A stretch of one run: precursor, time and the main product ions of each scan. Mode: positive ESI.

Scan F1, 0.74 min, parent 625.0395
477.990 5
540.007 13
558.018 4
622.029 100
623.031 20

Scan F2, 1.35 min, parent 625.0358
477.990 5
540.006 11
622.029 100
623.032 20

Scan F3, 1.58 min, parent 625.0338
477.991 4
540.007 12
622.029 100
623.032 20

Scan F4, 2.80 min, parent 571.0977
293.014 18
301.073 100
302.076 22
303.070 7

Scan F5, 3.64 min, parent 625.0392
477.990 4
540.006 11
558.017 4
622.028 100
623.032 22

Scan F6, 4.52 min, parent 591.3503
117.071 4
233.131 15
278.191 100
279.192 30
280.202 4

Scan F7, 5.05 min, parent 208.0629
70.983 12
71.984 11
84.960 12
176.981 12
184.113 100
185.116 16

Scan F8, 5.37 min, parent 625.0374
477.990 4
540.005 11
622.029 100
623.032 20

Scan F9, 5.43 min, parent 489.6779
268.097 46
269.101 8
305.082 12
314.087 27
319.097 28
328.102 51
329.106 6
333.113 68
334.112 9
342.117 100
343.120 12
370.097 6
388.108 7
489.678 9

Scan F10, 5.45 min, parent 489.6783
268.098 52
269.100 8
305.082 12
314.087 29
316.087 6
319.097 26
328.102 57
333.113 61
334.113 8
342.117 100
343.120 12
370.098 6
388.108 9
489.679 7

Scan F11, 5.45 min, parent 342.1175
184.115 5
212.107 18
240.069 5
268.097 100
269.101 19
276.092 6
280.067 5
314.085 7
316.089 6
319.097 4
328.102 6
333.112 6
334.101 4
342.115 5

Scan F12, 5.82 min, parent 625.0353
477.990 5
540.007 12
622.029 100
623.033 21

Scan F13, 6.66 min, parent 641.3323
639.319 5
641.330 100

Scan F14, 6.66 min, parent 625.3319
477.991 5
540.006 12
558.017 5
622.029 100
623.033 26

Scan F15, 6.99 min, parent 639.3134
637.299 17
639.314 100

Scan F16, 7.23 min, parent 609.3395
607.325 100
609.339 73

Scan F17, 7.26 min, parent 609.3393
606.317 2
607.323 53
609.338 100

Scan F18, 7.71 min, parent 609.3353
607.325 14
609.342 100

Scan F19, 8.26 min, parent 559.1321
223.063 3
225.064 2
357.066 4
358.068 1
559.132 100

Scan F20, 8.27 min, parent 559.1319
223.065 2
227.042 1
266.994 1
283.049 2
301.055 1
357.066 3
559.130 100

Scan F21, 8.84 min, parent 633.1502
149.045 2
223.064 2
225.056 2
266.997 2
283.050 2
300.065 2
355.069 2
356.071 3
357.068 6
358.065 3
359.068 1
361.029 2
372.098 1
633.150 100

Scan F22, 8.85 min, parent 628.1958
223.064 40
225.044 22
266.999 17
281.051 23
285.009 29
299.064 42
300.065 10
341.017 12
355.070 100
356.070 42
357.067 23
359.031 17
371.102 25
429.088 11

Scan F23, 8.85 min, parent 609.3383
223.065 14
225.045 5
267.001 8
281.050 4
285.010 15
299.064 5
341.019 4
355.071 35
356.073 9
357.068 5
359.032 7
371.101 10
607.325 24
609.340 100

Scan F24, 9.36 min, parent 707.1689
223.065 3
224.066 2
225.063 2
299.062 3
300.063 3
355.070 6
356.066 2
357.066 6
358.069 2
361.025 4
362.025 2
373.100 2
431.083 2
707.168 100

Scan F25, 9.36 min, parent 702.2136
223.065 39
266.999 13
281.053 21
285.013 26
299.062 37
341.015 17
355.071 100
356.070 39
357.070 22
359.028 33
371.102 33
373.101 12
429.088 22
430.090 12

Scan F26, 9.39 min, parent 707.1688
223.064 4
224.066 3
281.051 2
299.061 3
301.062 2
355.072 5
356.070 3
357.071 7
358.068 2
361.024 3
371.102 2
373.102 2
431.084 2
707.169 100

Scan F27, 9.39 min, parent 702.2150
73.049 12
149.047 13
223.065 49
266.998 22
281.050 21
285.013 28
299.062 41
341.019 15
355.071 100
356.073 28
357.072 19
359.031 23
371.107 15
429.089 22

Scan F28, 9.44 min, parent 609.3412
158.967 3
355.075 5
356.064 3
436.671 3
606.405 4
607.323 28
609.342 100

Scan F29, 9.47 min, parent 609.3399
196.865 4
284.818 4
607.324 25
609.340 100

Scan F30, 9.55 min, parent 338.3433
80.950 49
107.090 52
111.118 43
184.889 100
336.121 66
338.343 87

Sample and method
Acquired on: maXis
Preparation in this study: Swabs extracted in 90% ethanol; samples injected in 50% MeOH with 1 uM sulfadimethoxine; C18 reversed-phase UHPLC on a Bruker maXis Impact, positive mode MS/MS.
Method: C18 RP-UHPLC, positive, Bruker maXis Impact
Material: standard mix
Run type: standard
Project: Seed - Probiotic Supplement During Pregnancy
